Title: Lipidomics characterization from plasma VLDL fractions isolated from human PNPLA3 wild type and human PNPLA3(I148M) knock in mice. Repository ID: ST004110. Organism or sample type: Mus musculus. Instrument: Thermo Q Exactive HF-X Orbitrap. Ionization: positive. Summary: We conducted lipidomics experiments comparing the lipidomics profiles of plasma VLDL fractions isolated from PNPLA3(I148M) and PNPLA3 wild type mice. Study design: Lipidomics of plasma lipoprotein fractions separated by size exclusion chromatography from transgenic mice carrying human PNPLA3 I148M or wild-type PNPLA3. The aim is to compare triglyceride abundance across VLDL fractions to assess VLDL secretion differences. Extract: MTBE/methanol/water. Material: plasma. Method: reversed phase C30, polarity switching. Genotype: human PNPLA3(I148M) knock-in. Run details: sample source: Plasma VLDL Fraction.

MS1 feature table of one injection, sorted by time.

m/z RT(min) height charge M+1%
961.287 16.96 1.9e5 - -
959.287 16.96 1.5e5 - -
977.299 16.96 1.4e5 - -
277.202 16.96 1.2e5 - -
356.910 16.96 1.2e5 - -
321.264 16.96 1.2e5 - -
390.298 16.96 1.2e5 - -
212.176 16.96 1.1e5 - -
211.144 16.96 1.0e5 - -
960.289 16.97 1.7e5 - -
353.230 16.97 1.1e5 - -
311.145 16.97 1.0e5 - -
813.685 16.99 3.6e5 1 51
475.394 17.00 1.1e5 - -
601.472 17.02 1.2e5 - -
1071.941 17.02 1.2e5 - -
365.193 17.02 1.0e5 - -
212.159 17.03 2.3e5 - -
679.636 17.03 1.3e5 - -
243.020 17.03 1.2e5 - -
522.508 17.05 1.6e5 - -
251.223 17.05 1.2e5 - -
432.238 17.05 1.2e5 - -
619.597 17.06 1.2e5 - -
224.949 17.06 1.2e5 - -
585.478 17.06 1.1e5 - -
457.277 17.08 2.3e5 - -
727.683 17.08 1.5e5 - -
557.446 17.08 1.4e5 - -
230.175 17.08 1.3e5 - -
240.171 17.08 1.3e5 - -
723.515 17.08 1.2e5 - -
373.183 17.08 1.1e5 - -
541.451 17.08 1.1e5 - -
782.727 17.08 1.0e5 - -
228.117 17.08 9.9e4 - -
939.850 17.09 3.8e5 1 63
713.662 17.09 2.4e5 - -
754.696 17.09 2.2e5 - -
729.688 17.09 2.2e5 - -
730.690 17.09 2.1e5 - -
214.180 17.09 1.5e5 - -
790.590 17.09 1.4e5 - -
381.341 17.09 1.3e5 - -
309.168 17.09 1.2e5 - -
261.196 17.09 1.2e5 - -
238.166 17.09 1.1e5 - -
798.721 17.09 1.0e5 - -
961.832 17.11 3.7e5 1 83
728.678 17.11 1.6e5 - -
770.691 17.11 1.3e5 - -
341.157 17.11 1.1e5 - -
272.186 17.11 9.7e4 - -
210.099 17.11 9.7e4 - -
266.148 17.12 1.1e5 - -
295.224 17.14 1.7e5 - -
747.524 17.14 1.4e5 - -
726.612 17.14 1.4e5 - -
209.165 17.14 1.4e5 - -
753.614 17.14 1.1e5 - -
353.194 17.14 1.1e5 - -
430.365 17.14 1.0e5 - -
549.485 17.15 2.1e5 - -
339.214 17.16 1.4e5 - -
407.335 17.16 1.1e5 - -
283.071 17.16 1.1e5 - -
787.668 17.19 2.0e5 - -
241.155 17.19 1.3e5 - -
293.197 17.19 1.1e5 - -
294.939 17.21 1.5e5 - -
305.157 17.22 1.1e5 - -
306.031 17.22 1.1e5 - -
335.256 17.22 1.1e5 - -
249.146 17.22 1.1e5 - -
225.207 17.22 9.8e4 - -
220.935 17.25 1.6e5 - -
429.319 17.25 1.3e5 - -
240.190 17.25 1.2e5 - -
368.316 17.25 1.0e5 - -
277.202 17.27 1.5e5 - -
256.087 17.27 9.8e4 - -
222.171 17.27 9.8e4 - -
668.618 17.30 1.5e5 - -
293.209 17.30 1.4e5 - -
329.157 17.31 1.4e5 - -
378.321 17.33 1.4e5 - -
343.246 17.33 1.4e5 - -
207.149 17.33 1.3e5 - -
240.181 17.33 1.2e5 - -
337.161 17.33 1.1e5 - -
302.234 17.33 1.1e5 - -
275.147 17.34 1.5e5 - -
282.118 17.34 1.3e5 - -
203.150 17.34 1.3e5 - -
263.223 17.34 9.7e4 - -
456.420 17.36 2.2e5 - -
497.425 17.36 1.5e5 - -
409.255 17.36 1.4e5 - -
228.146 17.36 1.3e5 - -
245.172 17.37 1.9e5 - -
267.193 17.37 1.4e5 - -
248.187 17.37 1.2e5 - -
550.540 17.37 1.2e5 - -
360.324 17.37 1.2e5 - -
201.124 17.37 1.1e5 - -
278.160 17.37 1.1e5 - -
354.285 17.37 1.0e5 - -
577.568 17.39 3.1e5 - -
311.256 17.39 1.6e5 - -
264.181 17.39 1.3e5 - -
430.364 17.39 1.1e5 - -
215.139 17.39 1.1e5 - -
261.196 17.39 1.1e5 - -
214.050 17.40 1.9e5 - -
240.171 17.41 1.6e5 - -
541.451 17.41 1.4e5 - -
315.123 17.41 1.3e5 - -
364.306 17.41 1.2e5 - -
301.126 17.41 1.1e5 - -
420.332 17.43 1.5e5 - -
335.978 17.43 1.0e5 - -
323.183 17.44 1.6e5 - -
235.192 17.44 1.2e5 - -
392.288 17.44 1.1e5 - -
615.581 17.46 2.9e5 - -
265.132 17.46 1.3e5 - -
335.219 17.46 1.3e5 - -
689.643 17.46 1.0e5 - -
593.599 17.47 3.1e5 1 49
637.625 17.47 1.5e5 - -
251.126 17.47 1.4e5 - -
333.240 17.47 1.4e5 - -
263.149 17.47 1.0e5 - -
255.145 17.49 1.7e5 - -
258.156 17.49 1.5e5 - -
353.230 17.49 1.3e5 - -
259.152 17.49 1.3e5 - -
337.198 17.49 1.2e5 - -
726.611 17.49 1.1e5 - -
281.234 17.49 1.1e5 - -
266.148 17.50 1.3e5 - -
366.140 17.50 1.2e5 - -
407.335 17.50 1.1e5 - -
766.657 17.52 3.4e5 1 55
744.674 17.52 2.0e5 - -
216.160 17.52 1.3e5 - -
405.126 17.52 1.3e5 - -
210.085 17.52 1.3e5 - -
241.070 17.52 1.2e5 - -
262.113 17.53 1.5e5 - -
341.230 17.53 1.1e5 - -
665.600 17.55 1.4e5 - -
309.167 17.55 1.1e5 - -
293.197 17.55 1.0e5 - -
409.198 17.56 1.2e5 - -
240.181 17.56 1.1e5 - -
771.612 17.58 3.2e5 1 50
293.172 17.58 1.5e5 - -
337.138 17.58 1.5e5 - -
550.540 17.58 1.4e5 - -
703.541 17.58 1.4e5 - -
210.099 17.58 1.3e5 - -
430.364 17.58 1.2e5 - -
279.158 17.58 1.2e5 - -
740.580 17.58 1.2e5 - -
201.124 17.58 1.2e5 - -
390.298 17.58 1.1e5 - -
302.234 17.59 1.4e5 - -
413.324 17.59 1.3e5 - -
381.150 17.59 1.2e5 - -
294.228 17.59 1.2e5 - -
1033.306 17.61 1.7e5 - -
452.358 17.61 1.6e5 - -
224.947 17.61 1.4e5 - -
321.264 17.61 1.3e5 - -
221.101 17.61 1.3e5 - -
212.176 17.61 1.2e5 - -
668.618 17.61 1.2e5 - -
211.169 17.61 1.2e5 - -
601.473 17.61 1.1e5 - -
679.636 17.62 1.5e5 - -
311.145 17.62 1.3e5 - -
381.341 17.62 1.1e5 - -
305.029 17.62 1.1e5 - -
341.157 17.62 1.1e5 - -
205.075 17.63 2.4e5 - -
496.385 17.63 1.4e5 - -
293.209 17.63 1.4e5 - -
266.223 17.63 1.3e5 - -
919.881 17.65 1.8e5 - -
956.877 17.65 1.6e5 - -
291.254 17.65 1.4e5 - -
1000.903 17.65 1.1e5 - -
353.193 17.65 9.6e4 - -
425.287 17.66 2.4e5 - -
329.194 17.66 2.3e5 - -
536.523 17.66 1.6e5 - -
506.513 17.66 1.2e5 - -
204.124 17.66 1.1e5 - -
503.494 17.68 1.8e5 - -
